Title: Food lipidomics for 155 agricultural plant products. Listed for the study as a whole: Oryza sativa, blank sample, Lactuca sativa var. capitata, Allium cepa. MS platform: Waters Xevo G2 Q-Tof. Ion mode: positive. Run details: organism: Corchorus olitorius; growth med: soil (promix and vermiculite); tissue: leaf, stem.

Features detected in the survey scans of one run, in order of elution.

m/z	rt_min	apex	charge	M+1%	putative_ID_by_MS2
748.5805	4.35	1.6e5	1	47
1532.1529	4.35	5.5e3	-	-
397.3835	4.35	5.0e3	-	-
551.4245	4.35	4.9e3	1	34
842.6364	4.35	3.8e3	1	55
603.5346	4.35	1.8e3	1	56
445.3693	4.35	1.7e3	-	-
430.3786	4.39	7.9e4	-	-
773.5895	4.39	5.8e4	1	29
734.5650	4.39	4.6e4	1	40
429.3719	4.39	3.8e4	-	-
810.5971	4.39	3.6e4	1	50	PC 38:4, C46H84NO8P [M+H]+
789.6243	4.39	6.2e3	-	-
733.5533	4.39	6.0e3	-	-
813.6140	4.39	3.4e3	-	-
692.5179	4.39	2.9e3	-	-
1499.0928	4.39	2.8e3	-	-
715.5168	4.39	1.9e3	-	-
818.6351	4.42	1.9e3	-	-
337.2748	4.42	1.7e3	-	-
760.5801	4.46	4.1e5	1	47	PC 34:1, C42H82NO8P [M+H]+
718.5343	4.46	4.9e4	-	-	PE 34:1, C39H76NO8P [M+H]+
887.4884	4.46	1.0e4	-	-
962.6734	4.46	9.2e3	-	-
907.5171	4.49	5.1e5	1	72
798.6037	4.49	4.8e4	-	-
750.5961	4.49	3.5e4	1	46
569.4317	4.49	3.8e3	-	-
568.4276	4.49	2.3e3	-	-
620.5290	4.49	2.3e3	-	-
906.5096	4.53	7.8e3	-	-
570.4373	4.53	2.7e3	-	-
760.4394	4.53	1.9e3	-	-
632.5223	4.57	6.1e4	1	42	DG 36:5, C39H66O5 [M+NH4]+
748.5924	4.60	4.3e3	1	55
818.6292	4.60	1.8e3	-	-
1547.1835	4.60	1.7e3	-	-
786.5967	4.64	3.7e5	1	48	PC 36:2, C44H84NO8P [M+H]+
744.5507	4.64	4.8e4	1	48
734.5978	4.64	2.3e4	1	40
989.6969	4.64	4.1e3	-	-
844.6507	4.64	4.1e3	1	43
1520.1821	4.64	3.4e3	1	92
812.6117	4.67	3.0e4	1	50	PC 38:3, C46H86NO8P [M+H]+
770.5658	4.67	1.3e4	1	53	C43H81NO8P+
765.6145	4.67	5.9e3	1	27
889.5083	4.67	4.5e3	1	63
817.5812	4.67	1.7e3	-	-
774.5995	4.70	1.3e4	1	49
746.6008	4.70	1.0e4	1	54
1562.1911	4.70	3.3e3	-	-
776.6115	4.74	2.3e5	1	47
907.5164	4.74	1.2e5	1	75
1552.2240	4.74	1.3e4	1	110
886.5510	4.74	8.1e3	-	-
569.4327	4.74	3.8e3	-	-
905.5726	4.74	2.7e3	-	-
568.4246	4.74	2.3e3	-	-
608.5214	4.81	1.3e5	1	44
817.6553	4.81	4.9e4	1	28
591.4953	4.81	1.5e4	-	-
649.5512	4.81	3.9e3	-	-
313.2744	4.81	3.9e3	-	-
335.2562	4.81	3.6e3	-	-
573.4849	4.81	3.2e3	1	40
622.5360	4.81	2.3e3	1	25
611.5380	4.81	1.7e3	-	-
634.5374	4.85	1.0e5	1	43
748.6154	4.85	1.1e4	1	48
617.5113	4.85	7.4e3	-	-
675.5649	4.85	3.5e3	-	-
802.6255	4.85	1.8e3	-	-
1556.2487	4.88	4.4e3	-	-
778.6275	4.92	8.2e4	1	46
746.5695	4.92	4.8e3	1	45
599.5013	4.92	3.2e3	-	-
788.6122	4.95	6.6e4	1	46	PC 36:1, C44H86NO8P [M+H]+
790.6255	4.95	4.2e4	1	44	PC 36:0, C44H88NO8P [M+H]+
891.5227	4.95	4.1e4	1	69
890.5119	4.95	4.1e3	-	-
798.6422	4.99	9.1e3	-	-
826.6362	5.02	3.2e3	1	50
430.3744	5.02	1.8e3	-	-
830.6693	5.05	2.5e4	-	-
832.6737	5.05	3.9e3	1	23
610.5382	5.08	3.2e5	1	40	DG 34:2, C37H68O5 [M+NH4]+
762.6319	5.08	3.8e4	1	52
313.2725	5.08	2.3e4	-	-
772.5831	5.08	1.7e4	1	41
680.4787	5.08	1.5e4	-	-
337.2732	5.08	1.5e4	-	-
721.5031	5.08	7.6e3	-	-
909.5295	5.08	5.4e3	1	52
624.5494	5.08	4.8e3	-	-
910.5265	5.08	2.8e3	1	53
908.5323	5.08	2.4e3	-	-
652.5835	5.11	1.1e4	-	-
792.6454	5.11	9.8e3	1	49
615.4917	5.11	7.2e3	-	-
844.6061	5.11	5.4e3	1	48
551.4233	5.11	3.0e3	-	-
780.5604	5.11	1.9e3	-	-
814.6282	5.15	2.4e4	1	49	PC 38:2, C46H88NO8P [M+H]+
575.5017	5.15	2.3e4	-	-
774.6327	5.15	8.8e3	-	-
804.6443	5.18	6.9e4	-	-
885.5491	5.18	6.2e4	1	15
636.5542	5.18	3.7e4	1	46	DG 36:3, C39H70O5 [M+NH4]+
886.5515	5.18	3.6e4	1	34
894.6902	5.25	2.2e3	-	-
893.5375	5.27	9.0e5	1	71
894.4339	5.27	1.3e4	1	52
894.8801	5.27	2.7e3	-	-
892.5305	5.29	1.1e5	-	-
894.6351	5.29	7.3e3	-	-
844.6822	5.31	6.3e4	1	54	C48H93NO10 [M+H]+
570.4404	5.31	1.0e4	1	52
682.6304	5.31	5.0e3	1	42
937.5293	5.31	4.6e3	1	69
798.5933	5.31	1.8e3	-	-
885.5490	5.34	1.4e4	-	-
907.5171	5.34	7.6e3	1	81
776.6499	5.34	3.4e3	1	36
951.5919	5.34	3.3e3	-	-
580.5472	5.34	1.8e3	1	45
624.5538	5.34	1.8e3	-	-
552.4299	5.37	3.5e4	1	55
806.6582	5.37	2.6e4	1	42
815.6363	5.37	2.5e3	-	-
612.5529	5.41	2.7e4	1	45	DG 34:1, C37H70O5 [M+NH4]+
786.6013	5.41	3.6e3	1	58
760.5811	5.41	3.2e3	1	51
931.5902	5.41	2.5e3	-	-
749.6208	5.47	4.1e4	1	58
784.6580	5.47	4.0e4	1	56
535.4272	5.47	2.3e4	1	47
826.6790	5.47	1.8e4	-	-
875.5306	5.47	6.3e3	1	45
758.5665	5.47	6.1e3	1	38
668.6173	5.47	4.1e3	-	-
768.6396	5.47	2.8e3	-	-
748.6092	5.47	2.8e3	-	-
977.7407	5.47	2.1e3	-	-
535.4299	5.51	2.1e4	1	51
1002.7493	5.51	5.0e3	1	52
554.4402	5.51	3.8e3	-	-
561.4887	5.51	2.7e3	-	-
546.5109	5.51	2.6e3	-	-
191.1081	5.51	2.4e3	-	-
1019.7717	5.51	2.0e3	-	-
800.6149	5.54	3.3e4	1	53	PE 40:2, C45H86NO8P [M+H]+
858.6993	5.54	2.4e4	-	-	C49H95NO10 [M+H]+
852.6637	5.54	1.2e4	1	57
790.6617	5.54	8.5e3	1	52
782.5653	5.54	3.0e3	-	-
842.6792	5.54	2.9e3	-	-
696.6461	5.54	2.6e3	-	-
638.5695	5.57	1.9e4	-	-	C39H76NO5+
952.5918	5.57	2.0e3	-	-
893.5385	5.60	3.6e5	1	71
892.5318	5.60	3.7e4	-	-
533.4556	5.60	2.7e3	-	-
1457.0340	5.63	1.9e3	-	-
640.6226	5.65	8.8e3	1	43
832.6732	5.65	7.4e3	1	53
551.4218	5.65	3.2e3	-	-
854.6823	5.68	8.7e4	1	60	C53H92NO7+
1575.1611	5.68	2.1e3	-	-
682.6318	5.71	4.5e4	1	45	C42H83NO5 [M+H]+
652.6212	5.71	1.0e4	-	-
978.7488	5.71	7.7e3	1	68
816.7193	5.74	8.3e3	1	68
995.7755	5.74	3.7e3	-	-
816.6512	5.76	2.9e3	1	58
786.6013	5.76	2.2e3	-	-
759.5694	5.76	2.0e3	-	-
872.7146	5.78	5.7e4	1	56	C50H97NO10 [M+H]+
826.6304	5.78	6.0e3	1	55
710.6596	5.78	4.1e3	1	58
1004.7650	5.79	2.9e3	-	-
894.6947	5.79	1.9e3	-	-
756.5492	5.79	1.9e3	1	49
841.7532	5.79	1.8e3	-	-
842.6801	5.81	5.1e4	1	55	C52H92NO7+
814.6303	5.81	1.2e4	1	54	PE 41:2, C46H88NO8P [M+H]+
869.5555	5.81	9.9e3	1	52
747.6784	5.81	5.6e3	1	65
887.5645	5.81	4.6e3	1	57
765.6885	5.81	4.0e3	1	44
834.6879	5.83	2.4e3	1	51
547.4701	5.83	1.9e3	-	-
854.6835	5.85	2.4e4	1	58
1052.7730	5.85	1.6e4	1	67
1026.7651	5.85	2.8e3	1	68
684.6442	5.88	1.0e4	1	43
654.6365	5.88	7.1e3	1	46
831.6856	5.88	4.7e3	-	-
802.6304	5.88	1.8e3	-	-
519.2968	5.91	5.9e3	-	-
696.6520	5.93	5.6e3	-	-
